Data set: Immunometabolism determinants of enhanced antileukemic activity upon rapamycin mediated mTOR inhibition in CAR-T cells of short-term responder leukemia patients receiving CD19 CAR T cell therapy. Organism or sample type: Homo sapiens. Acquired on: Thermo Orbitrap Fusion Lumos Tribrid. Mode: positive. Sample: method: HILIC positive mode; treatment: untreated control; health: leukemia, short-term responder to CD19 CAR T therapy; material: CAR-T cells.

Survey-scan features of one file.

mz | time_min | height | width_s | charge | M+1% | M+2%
477.057 | 12.78 | 1.5e5 | 6 | - | - | -
294.006 | 12.78 | 1.2e5 | 42 | - | - | -
273.037 | 12.79 | 2.5e5 | 7 | - | - | -
295.078 | 12.80 | 6.7e5 | 7 | 1 | 8 | 6
158.092 | 12.80 | 3.0e5 | 9 | - | - | -
104.992 | 12.81 | 5.5e5 | 15 | - | - | -
447.068 | 12.81 | 4.8e5 | 4 | 1 | 12 | -
324.059 | 12.81 | 3.7e5 | 4 | - | - | -
112.051 | 12.81 | 2.1e5 | 5 | - | - | -
329.016 | 12.81 | 1.7e5 | 7 | - | - | -
409.020 | 12.81 | 1.6e5 | 7 | - | - | -
346.041 | 12.81 | 1.6e5 | 5 | - | - | -
415.037 | 12.81 | 1.5e5 | 5 | - | - | -
127.098 | 12.82 | 1.3e6 | 10 | 1 | 6 | -
130.086 | 12.82 | 4.7e5 | 2 | - | - | -
176.116 | 12.82 | 4.4e5 | 8 | - | - | -
112.087 | 12.82 | 3.8e5 | 6 | - | - | -
317.060 | 12.82 | 2.2e5 | 7 | - | - | -
506.996 | 12.82 | 1.7e5 | 6 | - | - | -
111.055 | 12.82 | 1.6e5 | 59 | - | - | -
349.231 | 12.82 | 1.2e5 | 6 | - | - | -
179.091 | 12.83 | 1.8e5 | 8 | - | - | -
283.019 | 12.84 | 1.8e5 | 7 | - | - | -
145.108 | 12.84 | 1.5e5 | 9 | - | - | -
225.016 | 12.84 | 1.1e5 | 7 | - | - | -
181.033 | 12.84 | 1.1e5 | 5 | - | - | -
130.086 | 12.85 | 9.0e5 | 8 | 1 | 6 | -
116.071 | 12.85 | 5.5e5 | 6 | - | - | -
84.081 | 12.85 | 5.0e5 | 4 | 1 | 8 | -
81.045 | 12.85 | 3.7e5 | 6 | - | - | -
169.095 | 12.85 | 3.2e5 | 6 | - | - | -
174.088 | 12.85 | 2.5e5 | 11 | 1 | 13 | -
110.071 | 12.85 | 1.9e5 | 52 | - | - | -
289.981 | 12.85 | 1.3e5 | 40 | - | - | -
106.086 | 12.86 | 6.1e5 | 48 | - | - | -
146.092 | 12.86 | 4.3e5 | 11 | - | - | -
70.065 | 12.86 | 2.6e5 | 10 | - | - | -
322.077 | 12.86 | 2.6e5 | 7 | 1 | 15 | -
344.059 | 12.86 | 1.6e5 | 5 | - | - | -
128.082 | 12.86 | 1.5e5 | 12 | - | - | -
148.108 | 12.86 | 1.4e5 | 10 | - | - | -
447.198 | 12.88 | 1.7e5 | 5 | - | - | -
102.128 | 12.89 | 6.2e5 | 7 | - | - | -
120.966 | 12.89 | 2.7e5 | 6 | - | - | -
278.910 | 12.89 | 1.5e5 | 6 | - | - | -
116.071 | 12.90 | 7.7e5 | 9 | - | - | -
584.089 | 12.90 | 5.7e5 | 4 | 1 | 18 | -
295.068 | 12.90 | 4.6e5 | 5 | - | - | -
124.087 | 12.90 | 3.5e5 | 4 | - | - | -
426.991 | 12.90 | 3.1e5 | 5 | - | - | -
262.888 | 12.90 | 2.3e5 | 5 | - | - | -
277.103 | 12.90 | 2.1e5 | 4 | - | - | -
422.036 | 12.90 | 2.0e5 | 5 | - | - | -
430.851 | 12.90 | 1.4e5 | 4 | - | - | -
502.986 | 12.90 | 1.3e5 | 4 | - | - | -
349.893 | 12.90 | 1.2e5 | 4 | - | - | -
256.928 | 12.90 | 1.1e5 | 5 | - | - | -
133.097 | 12.91 | 7.9e5 | 8 | 1 | 7 | -
142.939 | 12.91 | 6.6e5 | 6 | - | - | -
218.975 | 12.91 | 3.1e5 | 5 | - | - | -
589.044 | 12.91 | 3.0e5 | 5 | 1 | 19 | -
275.925 | 12.91 | 3.0e5 | 5 | - | - | -
332.875 | 12.91 | 1.7e5 | 6 | - | - | -
373.902 | 12.91 | 1.6e5 | 5 | - | - | -
447.869 | 12.91 | 1.5e5 | 4 | - | - | -
132.077 | 12.91 | 1.4e5 | 15 | - | - | -
97.028 | 12.91 | 1.3e5 | 5 | - | - | -
164.921 | 12.91 | 1.2e5 | 8 | - | - | -
611.026 | 12.91 | 1.1e5 | 4 | - | - | -
354.857 | 12.92 | 1.1e5 | 7 | - | - | -
118.123 | 12.93 | 8.8e5 | 5 | - | - | -
115.087 | 12.94 | 2.0e5 | 12 | - | - | -
262.898 | 12.94 | 1.2e5 | 15 | - | - | -
125.107 | 12.95 | 6.2e5 | 20 | - | - | -
139.988 | 12.95 | 5.5e5 | 27 | - | - | -
156.042 | 12.95 | 3.5e5 | 22 | - | - | -
356.076 | 12.95 | 2.4e5 | 4 | 1 | 13 | -
238.953 | 12.95 | 1.5e5 | 71 | - | - | -
212.043 | 12.96 | 9.8e5 | 8 | 1 | 4 | -
102.128 | 12.96 | 6.1e5 | 7 | - | - | -
444.032 | 12.96 | 1.3e5 | 4 | - | - | -
130.159 | 12.97 | 3.1e5 | 9 | - | - | -
81.045 | 12.99 | 3.3e5 | 8 | - | - | -
340.081 | 13.00 | 3.8e5 | 5 | 1 | 9 | -
362.063 | 13.01 | 1.2e5 | 5 | - | - | -
142.026 | 13.02 | 2.1e5 | 20 | - | - | -
142.948 | 13.03 | 9.2e5 | 36 | - | - | -
430.862 | 13.03 | 5.5e5 | 28 | - | - | -
170.058 | 13.04 | 1.8e5 | 25 | - | - | -
164.930 | 13.04 | 1.6e5 | 32 | - | - | -
291.130 | 13.04 | 1.1e5 | 5 | - | - | -
216.028 | 13.04 | 1.1e5 | 82 | - | - | -
382.866 | 13.06 | 1.2e5 | 28 | - | - | -
104.992 | 13.07 | 5.9e5 | 11 | - | - | -
350.896 | 13.07 | 1.4e5 | 34 | - | - | -
263.013 | 13.08 | 3.8e5 | 11 | - | - | -
290.910 | 13.08 | 1.2e5 | 18 | - | - | -
332.885 | 13.09 | 5.3e5 | 32 | - | - | -
262.907 | 13.09 | 4.5e5 | 30 | - | - | -
102.128 | 13.10 | 6.3e5 | 26 | - | - | -
